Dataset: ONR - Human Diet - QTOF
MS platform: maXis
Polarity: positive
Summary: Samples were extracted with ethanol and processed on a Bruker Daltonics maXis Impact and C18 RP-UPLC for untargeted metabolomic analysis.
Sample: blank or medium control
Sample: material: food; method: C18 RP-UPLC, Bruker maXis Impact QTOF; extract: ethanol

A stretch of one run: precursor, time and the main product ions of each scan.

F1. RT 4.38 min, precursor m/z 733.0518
         m/z    rel. int.
    115.0369            4
    131.0016           25
    149.0110            7
    167.0221            5
    377.0160           12
    386.0228            4
    602.0363            5
    622.0261           28
    623.0256            7
    644.0103          100
    645.0109           18

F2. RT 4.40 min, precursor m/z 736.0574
         m/z    rel. int.
    112.9917            3
    115.0363           16
    131.0014           13
    149.0097            8
    377.0176            7
    622.0300           46
    623.0320           10
    644.0103          100
    645.0142           15
    646.0257            3

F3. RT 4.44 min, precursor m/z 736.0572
         m/z    rel. int.
    112.9898            3
    115.0370           14
    131.0011           21
    149.0128           14
    377.0193           13
    386.0206            4
    602.0197            4
    622.0287           45
    623.0303            6
    644.0112          100
    645.0135           12

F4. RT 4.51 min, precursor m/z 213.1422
         m/z    rel. int.
     69.0447            5
     84.9589            6
     95.0059           20
    111.0376           59
    112.0386            9
    113.0162           43
    127.0326           17
    129.0475          100
    130.0494            8
    131.0264           10
    145.0438           26
    147.0450            4
    167.0616            3
    177.0859            4
    179.0991           11
    195.1315           25
    197.1096            3
    213.1417           15

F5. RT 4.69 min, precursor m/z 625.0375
         m/z    rel. int.
    393.9709            3
    455.9876            2
    475.9930            2
    477.9897            4
    540.0063           11
    558.0161            4
    622.0286          100
    623.0314           18

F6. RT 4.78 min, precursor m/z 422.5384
         m/z    rel. int.
     82.9798            7
     98.9766           16
    112.9897           16
    131.0026          100
    149.0119           57
    167.0233           22
    329.9504            7
    331.9575            9
    373.9653            9
    393.9828           12
    415.9693           11

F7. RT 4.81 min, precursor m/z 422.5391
         m/z    rel. int.
     98.9758           12
    100.9914            7
    112.9908            9
    131.0017          100
    149.0122           55
    151.0081            6
    167.0228           16
    182.9743            6
    393.9836            7

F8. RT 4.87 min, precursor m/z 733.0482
         m/z    rel. int.
    115.0378            7
    131.0005           25
    149.0117            6
    223.0494            6
    377.0190           12
    602.0224            9
    622.0284           57
    623.0380           12
    644.0101          100
    645.0166           12

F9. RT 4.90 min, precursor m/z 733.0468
         m/z    rel. int.
    115.0372           15
    131.0011           12
    149.0113            6
    377.0137            8
    397.0243            3
    540.0048            4
    622.0358           25
    622.9872            3
    623.0377            6
    644.0089          100
    645.0217            8

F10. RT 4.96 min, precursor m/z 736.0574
         m/z    rel. int.
    115.0372           11
    131.0020           12
    149.0133            8
    167.0219            3
    377.0173           16
    602.0209            3
    622.0283           34
    623.0323            7
    624.0380            4
    644.0109          100
    645.0112           14

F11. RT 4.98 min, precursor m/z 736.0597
         m/z    rel. int.
    115.0356           10
    131.0021           18
    149.0131           13
    377.0149            6
    602.0347            5
    622.0294           43
    623.0341            5
    644.0092          100
    645.0134           14
    646.0103            3

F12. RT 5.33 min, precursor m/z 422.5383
         m/z    rel. int.
    116.9859           11
    131.0008          100
    149.0112           46
    167.0260           10
    253.1500            6
    330.9637            6
    393.9710           12
    413.9813           10

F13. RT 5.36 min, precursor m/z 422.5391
         m/z    rel. int.
     98.9744            8
    112.9924           22
    131.0021          100
    149.0119           33
    167.0204            5
    193.0481            5
    274.9344            7
    289.9774            5
    393.9628            6

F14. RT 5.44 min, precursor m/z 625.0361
         m/z    rel. int.
    393.9715            3
    455.9880            2
    475.9948            2
    477.9898            4
    540.0062           12
    558.0181            3
    622.0287          100
    623.0318           17

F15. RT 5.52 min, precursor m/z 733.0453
         m/z    rel. int.
    115.0358           13
    131.0012           14
    149.0137            7
    167.0266            8
    313.2681            5
    602.0216            5
    622.0336           41
    644.0131          100
    645.0326           11

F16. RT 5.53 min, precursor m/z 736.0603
         m/z    rel. int.
    115.0373            9
    131.0025           13
    149.0114            4
    151.0082            5
    158.9658            4
    377.0190           11
    602.0322            5
    622.0316           28
    623.0478            4
    644.0103          100
    645.0085           11

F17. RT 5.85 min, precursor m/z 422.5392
         m/z    rel. int.
     82.9816           12
     90.9765           11
    112.9909           21
    131.0012          100
    149.0112           46
    167.0206           22
    413.9840           11

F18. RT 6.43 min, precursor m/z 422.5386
         m/z    rel. int.
     90.9772           18
     98.9752           21
    100.9900           15
    112.9910           29
    131.0010          100
    149.0142           37
    393.9671           25
    415.9747           23

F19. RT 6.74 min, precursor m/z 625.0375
         m/z    rel. int.
    393.9717            2
    455.9869            2
    475.9951            2
    477.9895            4
    540.0069           11
    558.0167            4
    622.0287          100
    623.0317           17

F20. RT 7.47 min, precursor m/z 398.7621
         m/z    rel. int.
     95.0870            5
    115.9607           14
    125.0009            9
    131.0022            7
    131.9748            6
    133.9687            7
    163.0146           16
    184.0757            5
    271.9434            5
    283.2618          100
    284.2672           10
    311.2955            8
    319.1961           41
    320.2030            7
    331.2179           12
    337.2066           34
    338.2037            7
    355.2136            5
    379.3126           14

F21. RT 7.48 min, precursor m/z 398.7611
         m/z    rel. int.
     98.9754            6
    115.9600           24
    125.0009            6
    131.0022            8
    133.9714            6
    163.0166           12
    166.0629            5
    181.0258            7
    283.2646          100
    284.2687           10
    312.3083            6
    319.1962           28
    320.1971           12
    337.2040           43
    338.2081           14

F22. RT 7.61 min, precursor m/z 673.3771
         m/z    rel. int.
     85.1020            4
     95.0867            6
    133.1003            4
    184.0734            5
    263.2391            4
    573.4890            6
    575.4954            7
    576.4951            4
    673.3800          100

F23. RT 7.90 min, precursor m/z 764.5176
         m/z    rel. int.
    120.9654            9
    164.0081            5
    171.1181            5
    184.0728          100
    185.0757           39
    186.0798           20
    195.0043            6
    313.2712            7
    337.2705           11
    339.2913            6
    378.2140            6
    457.2313           28
    458.2480            8
    459.2512           42
    621.4756           10
    623.5104            9
    624.4988            7
    625.5179           26
    719.4606            7
    761.4906            9
    761.5647            6
    762.5038           15

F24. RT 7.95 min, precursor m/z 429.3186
         m/z    rel. int.
    133.1020            3
    174.9873            3
    311.2919           16
    429.3190          100

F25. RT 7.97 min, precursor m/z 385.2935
         m/z    rel. int.
    324.3247           19
    325.3252            5
    385.2948          100

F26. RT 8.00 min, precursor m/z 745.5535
         m/z    rel. int.
     95.0865            4
    155.0097            5
    184.0733            6
    263.2323            8
    267.2708            5
    306.2791           97
    307.2826           26
    308.2474            4
    308.2942           97
    309.2989           13
    310.3096            5
    313.2738           40
    314.2747            7
    315.2833            4
    324.2896            5
    337.2748           37
    338.2804            5
    339.2889            9
    601.5120            8
    603.5341          100
    604.5366           30
    605.5421           11

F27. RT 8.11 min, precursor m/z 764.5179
         m/z    rel. int.
    120.9663           10
    164.0098           18
    184.0732          100
    185.0766           42
    186.0809           13
    195.0001            8
    308.2920            8
    339.2899           14
    415.2181            9
    439.2257            8
    457.2319           37
    458.2392            9
    459.2530           31
    460.2572           11
    621.4856           10
    622.4882           10
    623.5150           12
    625.5161           21
    723.5024            8
    761.4745           12
    761.5784           11
    762.4930           11

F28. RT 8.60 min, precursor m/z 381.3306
         m/z    rel. int.
     95.0845            5
    111.0365           11
    115.9575            4
    127.0317           11
    129.0484           27
    145.0432           18
    347.2842            5
    363.3203           21
    364.3215            4
    365.2965            6
    381.3297          100

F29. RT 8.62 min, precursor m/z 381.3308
         m/z    rel. int.
    111.0381            9
    113.0158            6
    121.0605            5
    121.1019            3
    127.0328            5
    129.0482           31
    130.0474            3
    131.0271            6
    145.0433           17
    323.1526            3
    347.2864            6
    348.2974            3
    363.3166           17
    365.3037            9
    381.3298          100

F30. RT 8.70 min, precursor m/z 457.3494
         m/z    rel. int.
    121.1014            4
    337.2023            4
    339.2249            5
    355.2216            4
    357.2256            4
    457.3517          100

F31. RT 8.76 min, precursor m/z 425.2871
         m/z    rel. int.
    425.2878          100
    425.3569            5

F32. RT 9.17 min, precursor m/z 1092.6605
         m/z    rel. int.
    184.0707            6
    203.1736            3
    220.0375           14
    268.0581            5
    341.3050           14
    342.3091            7
    361.2781            3
    597.4850            4
    625.5242            4
    627.5366          100
    628.5331           32
    629.5371           12
    725.5668            6
    780.5515           11
    781.5586            4
    806.5654            8
    807.5639            6
    846.5713           14
    847.5649            9
    894.5723            4
    895.5931            7
   1054.6263            3

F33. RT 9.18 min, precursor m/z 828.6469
         m/z    rel. int.
     95.0841            4
    109.1023            4
    121.0992            6
    135.1186            5
    163.1482            4
    177.1651            3
    184.0728           40
    185.0763            4
    223.0957            3
    239.2389            5
    261.2212            4
    283.0215            4
    306.2893            4
    337.2825            3
    573.4905          100
    574.4984           10
    645.4890            5
    687.6293           60
    688.6295           32
    689.6372           10
    761.4885            4
    771.4976            3

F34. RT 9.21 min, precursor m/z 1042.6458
         m/z    rel. int.
    152.0691            5
    220.0402           17
    575.5067            9
    576.5106            6
    577.5173          100
    578.5205           48
    579.5230           12
    718.4509            5
    719.4634            5
    721.4649            5
    725.5479            7
    778.5405            6
    779.5359            5
    780.5483           13
    781.5573           13
    796.5540           11
    797.5344            9
    806.5696            8
    807.5747            6
    844.5821            6
   1042.6307            6

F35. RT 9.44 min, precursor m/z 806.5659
         m/z    rel. int.
     86.0978           10
    146.9820          100
    184.0736           82
    185.0777            5
    263.2362            5
    465.2389            7
    502.3262            4
    599.5027           16
    600.5056            6
    601.5191           13
    602.5217            8
    621.4856           62
    622.4882           23
    623.4996           48
    624.5037           17
    745.4777           40
    746.4812           21
    747.4916           32
    748.4965           16
    749.4981            4
    804.5496           67
    806.5649           64

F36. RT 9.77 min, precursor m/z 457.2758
         m/z    rel. int.
    137.0593            6
    138.1254            8
    163.0748            8
    166.1215           20
    184.1354            5
    270.3166           13
    455.2274            5
    457.2766          100

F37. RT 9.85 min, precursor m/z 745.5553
         m/z    rel. int.
     95.0864            3
    109.1017            2
    121.1011            2
    184.0731          100
    185.0773            5
    263.2395            4
    265.2531            2
    306.2800           34
    307.2828           25
    308.2922           19
    309.2980            4
    313.2745            7
    337.2733            8
    575.5029           18
    576.5101            4
    601.5181           34
    602.5221           21
    603.5326           33
    604.5383           11
    605.5383            3
    742.4474            4
    745.5563            4

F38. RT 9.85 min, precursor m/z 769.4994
         m/z    rel. int.
    164.0095            7
    184.0735           33
    195.0030          100
    239.2353            9
    313.2735            7
    337.2750           20
    393.2965            7
    433.2307           10
    457.2342            8
    575.5034           11
    576.5044            8
    597.4921            9
    598.4886            8
    599.5004            7
    625.5175           81
    626.5203           36
    627.5314           27
    628.5324           14
    629.5439            9
    766.5304           17
    767.5381            8
    769.4978           37

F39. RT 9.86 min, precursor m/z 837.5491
         m/z    rel. int.
     95.0864            2
    111.1177            3
    123.1160            3
    146.9810            3
    184.0732           36
    185.0755            6
    239.2390            5
    240.2404            2
    247.2405            2
    265.2542            6
    313.2715            4
    573.4909            3
    574.4910            5
    575.5009           20
    576.5084            8
    577.5190          100
    578.5229           39
    579.5269            8
    780.5494            3
    834.6036            3

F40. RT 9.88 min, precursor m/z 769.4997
         m/z    rel. int.
    109.1005            7
    123.1160            7
    146.9805            6
    164.0099           12
    184.0733           43
    195.0030          100
    196.0085            6
    337.2740           30
    433.2321           13
    457.2365            9
    575.5033           21
    576.5204            7
    583.4734            7
    597.4918            6
    603.5303            6
    625.5195           88
    626.5188           43
    627.5301           30
    628.5400            9
    629.5423           15
    766.5392           11
    769.4985           46

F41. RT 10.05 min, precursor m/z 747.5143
         m/z    rel. int.
     95.0848            3
     97.1014            2
    109.1001            3
    123.1171            3
    184.0732          100
    185.0765            5
    239.2383            2
    263.2375            2
    306.2789            3
    307.2809            2
    313.2722            5
    337.2722            5
    575.5024           34
    576.5063           14
    577.5048            3
    603.5332           23
    604.5388           11
    605.5444            3
    744.5491            5
    745.4777            3
    745.5514            3

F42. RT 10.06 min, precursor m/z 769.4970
         m/z    rel. int.
    164.0099            5
    184.0732           70
    185.0754            3
    195.0027          100
    196.0072            3
    239.2395            3
    337.2740           15
    338.2740            4
    433.2364            3
    457.2345            4
    575.5031           12
    576.5095            5
    597.4869           10
    598.4902            5
    599.4977            4
    625.5195           21
    626.5242           10
    627.5318           19
    628.5413            5
    629.5450            5
    766.5325            6
    769.5011           26

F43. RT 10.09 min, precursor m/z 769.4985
         m/z    rel. int.
     95.0856            4
    176.9919            4
    184.0732           89
    185.0775            6
    195.0027          100
    196.0067            4
    337.2738           21
    338.2743            5
    457.2341            4
    575.5029           14
    576.5049            9
    597.4839            7
    598.4848            6
    599.5006            5
    625.5170           15
    626.5214           11
    627.5316           21
    628.5369            7
    629.5449            9
    766.5380            6
    767.5325            4
    769.4941           29

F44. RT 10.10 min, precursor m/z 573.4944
         m/z    rel. int.
     71.0874            1
     81.0712            3
     85.1035            2
     95.0869            3
     97.1044            1
    109.0677            1
    109.0991            2
    121.1010            2
    135.1177            1
    197.0764            3
    209.0806            1
    237.1059            2
    239.2361            1
    243.2052            1
    367.1758            1
    571.3112            1
    571.4692            4
    573.4956          100

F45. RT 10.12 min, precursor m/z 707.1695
         m/z    rel. int.
     73.0482            2
    184.0739           37
    185.0759            3
    186.0763            1
    223.0624            2
    225.0483            2
    281.0522            1
    285.0101            1
    293.2128            3
    299.0657            3
    301.0592            2
    343.0169            1
    355.0684            4
    356.0700            4
    357.0686            6
    359.0275            2
    360.0276            1
    361.0266            3
    373.1008            1
    431.0844            2
    705.4730            1
    707.1677          100

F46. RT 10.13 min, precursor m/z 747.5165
         m/z    rel. int.
     81.0694            3
     95.0868            3
    121.0997            3
    123.1150            3
    184.0737          100
    185.0777            8
    263.2341            4
    308.2917            4
    313.2738           11
    314.2771            3
    337.2749           11
    575.5021           60
    576.5046           29
    577.5036            7
    578.5194            3
    602.5182            2
    603.5329           27
    604.5364           18
    605.5388            3
    744.5574            6
    745.4789            3
    745.5601            3

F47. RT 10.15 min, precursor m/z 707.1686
         m/z    rel. int.
    123.0422            4
    124.9999            3
    135.1187            2
    184.0729          100
    185.0762            7
    223.0642            2
    293.2103            5
    299.0624            2
    356.0693            2
    357.0683            2
    606.4852            5
    705.4652            2
    705.5243            2
    707.1672           52

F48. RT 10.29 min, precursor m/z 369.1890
         m/z    rel. int.
    101.0597          100
    123.0424           71
    129.0522           40
    181.0827           59
    209.0780           56
    237.1114           48
    251.1268           38
    263.1354           45
    324.3261           83
    367.1721           48
    367.2006           59

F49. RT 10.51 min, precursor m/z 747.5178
         m/z    rel. int.
     95.0863            5
    107.0856            2
    109.1013            6
    155.0110            3
    181.0840            3
    184.0735           30
    239.2391            5
    263.2361            5
    307.2796            2
    308.3018            2
    313.2755            7
    314.2776            2
    337.2735            6
    575.5046          100
    576.5090           36
    577.5154            8
    603.5325           11
    604.5420            4
    744.4700            2
    744.5554            3
    745.1790            4
    745.4880            6

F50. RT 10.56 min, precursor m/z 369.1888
         m/z    rel. int.
    101.0607           36
    123.0414          100
    129.0571           37
    179.1069           26
    181.0448           24
    181.0827           33
    191.0664           28
    221.1170           27
    223.0941           26
    237.1107           68
    251.1273           27
    293.1705           22
    367.2109           48
    369.1895           30

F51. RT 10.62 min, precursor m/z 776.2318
         m/z    rel. int.
    146.9820           17
    184.0735          100
    185.0759            9
    223.0640           20
    225.0466            6
    281.0523           18
    285.0104           16
    299.0636           28
    300.0614            8
    341.0193           10
    355.0687           71
    356.0695           28
    357.0717           13
    359.0297           23
    361.0301            7
    371.1034           19
    372.1003            7
    429.0883           19
    430.0889            9
    597.4850           13
    721.4780           11
    739.4268            8

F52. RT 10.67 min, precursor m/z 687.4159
         m/z    rel. int.
    109.1069            5
    121.0601            4
    123.0397            9
    181.0836            5
    193.0820            8
    195.1017            6
    207.0957            5
    209.0780            4
    245.2306            5
    271.1152            4
    282.2777            4
    575.5028            9
    587.5043            7
    588.5017            6
    589.4340            5
    627.5493            4
    685.1976            6
    685.3413            8
    685.4318           38
    685.5326           10
    685.5721            8
    687.4153          100

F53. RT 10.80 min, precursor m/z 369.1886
         m/z    rel. int.
    123.0455           65
    123.0803           52
    197.1141           46
    223.0938           43
    237.1070          100
    251.1238           47
    309.1316           72
    324.3248           65
    367.2098           67
    369.1852           69

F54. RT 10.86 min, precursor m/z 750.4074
         m/z    rel. int.
     83.0849            3
    184.0731            4
    239.2384            3
    313.2708            3
    314.2816            3
    337.2717            5
    575.5027           26
    576.5057           15
    709.3793          100
    710.3838           53
    711.3813           45
    712.3785           23
    713.3981            2
    750.4082            2

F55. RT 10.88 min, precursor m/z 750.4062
         m/z    rel. int.
     95.0874            2
    146.9812            2
    313.2751            2
    549.4856            2
    575.5030           18
    576.5055           14
    577.5135            2
    611.5367            3
    693.3452            3
    695.3471            2
    709.3796          100
    710.3857           50
    711.3781           52
    712.3824           17
    713.3934            2

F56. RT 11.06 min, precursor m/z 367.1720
         m/z    rel. int.
    123.0425           56
    179.0694           53
    181.0863           87
    197.0805           43
    209.0829           44
    221.1137           43
    237.1102           83
    277.1396           43
    279.1214           34
    305.1346           35
    307.1463           54
    347.1822           50
    365.1596           35
    365.1919          100
    367.1750           60

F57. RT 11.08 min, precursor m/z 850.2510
         m/z    rel. int.
    223.0641           23
    225.0428            7
    266.9998           10
    281.0511           12
    285.0102           16
    297.0784            7
    299.0624           31
    300.0600           11
    341.0166           15
    342.0206            7
    355.0703          100
    356.0710           37
    357.0674           22
    359.0284           33
    360.0308           10
    361.0323            6
    371.1016           39
    372.1002           13
    429.0884           23
    430.0890            7
    445.1177           10
    780.5555            8

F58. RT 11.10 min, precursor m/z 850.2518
         m/z    rel. int.
    223.0661           27
    281.0527           14
    285.0102           15
    297.0864           12
    299.0625           40
    300.0630           10
    341.0185           21
    355.0698          100
    356.0723           39
    357.0703           15
    359.0293           26
    360.0311           15
    361.0226            8
    371.0988           39
    372.1022           16
    429.0863           26
    430.0947           10
    431.0900            8
    445.1194            9
    721.4859            9
    780.5588           22
    781.5533           12

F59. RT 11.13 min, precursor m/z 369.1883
         m/z    rel. int.
    111.0469           39
    123.0415           72
    177.0951           35
    181.0836           81
    183.0622           38
    193.0877           33
    237.1114          100
    239.1212           34
    251.1210           36
    295.1567           34
    367.1748           40
    367.2072           74
    369.1855           41

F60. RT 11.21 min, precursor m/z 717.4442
         m/z    rel. int.
    109.0993            6
    120.9666            7
    124.9392           11
    142.9506           13
    306.2782            9
    308.2930           11
    437.2044           13
    439.2277            6
    461.2036           34
    577.5196           92
    578.5211           31
    579.5283           10
    599.5048           10
    600.5041            7
    601.5132           12
    621.4835           17
    622.4847            7
    623.4978           14
    624.5063            7
    715.4410           11
    715.6257            6
    717.4464          100

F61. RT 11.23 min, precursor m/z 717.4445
         m/z    rel. int.
     83.0862            7
    109.1036            6
    124.9382           11
    142.9479            8
    239.2358            6
    247.2439            6
    265.2487           10
    306.2775            7
    308.2960           16
    437.2010           14
    461.2015           40
    462.2078            6
    577.5184           77
    578.5193           28
    579.5255            6
    599.5046            8
    601.5244            6
    621.4879           13
    622.4834            5
    623.4992           15
    715.4243           10
    717.4452          100

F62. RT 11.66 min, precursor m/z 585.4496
         m/z    rel. int.
    123.0392            4
    163.0736            4
    195.0994            6
    197.0796            6
    209.0805            8
    237.1100            9
    251.0903            5
    253.1059            3
    267.1219            4
    295.1159            4
    321.1672            3
    335.1811            4
    529.3906            4
    530.3806            4
    558.0255            4
    582.3654           10
    583.2973            4
    583.5144            4
    585.4501          100

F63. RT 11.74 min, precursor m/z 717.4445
         m/z    rel. int.
    123.0416           10
    124.9356            6
    181.0827            6
    197.0768            6
    251.1234            6
    295.1497            6
    433.2303            6
    437.2051           20
    461.2047           35
    462.2000            8
    577.5196           27
    578.5215           10
    597.4905            7
    599.5014            9
    601.5150           13
    619.4662            6
    621.4785           10
    622.4928            7
    623.5034           16
    715.4265            7
    715.6394            7
    717.4423          100
